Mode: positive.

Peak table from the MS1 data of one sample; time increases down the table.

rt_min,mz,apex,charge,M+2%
7.13,229.139,5.6e3,-,-
7.15,450.311,6.4e3,1,-
7.15,550.388,6.3e3,1,-
7.15,261.127,5.7e3,-,-
7.15,706.523,5.2e3,1,-
7.16,603.528,4.7e3,-,-
7.17,358.294,7.3e3,-,-
7.17,428.335,4.8e3,-,-
7.17,472.366,4.5e3,-,-
7.20,357.146,8.0e3,1,-
7.20,409.165,1.0e4,1,-
7.20,267.210,9.8e3,-,-
7.20,471.139,6.3e3,1,-
7.20,388.394,5.1e3,1,-
7.20,426.154,4.4e3,-,-
7.20,247.170,3.4e3,-,-
7.20,460.267,3.2e3,-,-
7.21,325.201,2.4e4,1,18
7.21,347.195,1.6e4,1,-
7.21,441.101,3.7e3,1,-
7.21,471.133,5.7e3,1,-
7.22,300.290,2.0e4,1,-
7.22,751.394,1.2e4,1,18
7.22,468.343,8.7e3,-,-
7.22,166.104,3.5e3,-,-
7.22,322.270,3.9e3,-,-
7.23,252.643,4.3e3,-,-
7.23,546.486,4.1e3,-,-
7.24,383.278,3.5e3,-,-
7.24,603.535,5.3e3,1,-
7.24,508.376,4.7e3,-,-
7.24,354.283,4.3e3,-,-
7.25,510.394,4.5e3,-,-
7.25,482.417,4.0e3,-,-
7.25,428.330,4.8e3,-,-
7.25,374.303,4.4e3,1,-
7.25,445.124,3.3e3,-,-
7.26,501.086,3.2e3,1,40
7.26,526.313,7.2e3,1,-
7.26,427.304,4.7e3,-,-
7.27,234.040,6.4e3,-,-
7.27,91.008,3.2e3,-,-
7.28,317.181,1.4e4,-,-
7.28,335.151,7.7e3,1,-
7.28,215.093,5.3e3,-,-
7.28,606.553,3.4e3,-,-
7.28,317.177,1.4e4,1,-
7.28,301.201,3.5e3,-,-
7.29,384.307,5.7e3,-,-
7.29,472.359,4.9e3,-,-
7.30,340.393,5.2e3,-,-
7.30,751.408,4.9e3,-,-
7.31,492.347,3.5e3,-,-
7.31,450.295,6.0e3,-,-
7.31,359.241,3.4e3,-,-
7.32,428.330,5.9e3,-,-
7.32,427.301,4.5e3,-,-
7.33,605.549,8.5e3,-,-
7.33,143.959,7.4e3,-,-
7.33,218.151,3.4e3,-,-
7.35,167.987,3.7e3,-,-
7.35,407.274,3.4e3,-,-
7.35,398.300,4.4e3,-,-
7.35,788.614,4.2e3,1,-
7.35,628.541,3.3e3,-,-
7.36,145.954,3.2e3,-,-
7.37,348.286,1.4e4,1,-
7.37,229.139,6.2e3,-,-
7.37,311.255,5.4e3,1,-
7.37,709.490,4.0e3,1,-
7.38,133.063,4.8e3,-,-
7.38,186.980,4.0e3,-,-
7.38,229.142,6.2e3,-,-
7.39,361.235,1.9e4,1,-
7.39,337.103,6.4e3,1,-
7.39,592.469,4.0e3,-,-
7.39,560.411,3.3e3,-,-
7.39,383.201,4.1e3,-,-
7.40,217.104,9.2e3,-,-
7.40,516.387,4.0e3,1,-
7.40,566.460,3.2e3,-,-
7.40,184.985,9.7e3,-,-
7.40,413.270,8.4e3,-,-
7.40,735.413,4.1e3,1,-
7.40,594.374,3.7e3,1,-
7.41,340.286,4.9e3,-,-
7.41,355.284,4.1e3,-,-
7.42,284.910,3.8e3,-,-
7.42,167.990,3.2e3,-,-
7.44,328.283,8.7e3,-,-
7.45,435.181,1.0e4,1,-
7.45,380.317,3.7e3,1,-
7.45,713.445,3.2e3,-,-
7.46,293.226,2.1e4,1,-
7.46,383.167,1.5e4,1,-
7.46,717.414,1.2e4,1,-
7.46,735.386,8.8e3,-,-
7.46,723.428,8.5e3,1,-
7.46,389.180,7.8e3,1,-
7.46,128.062,6.5e3,-,-
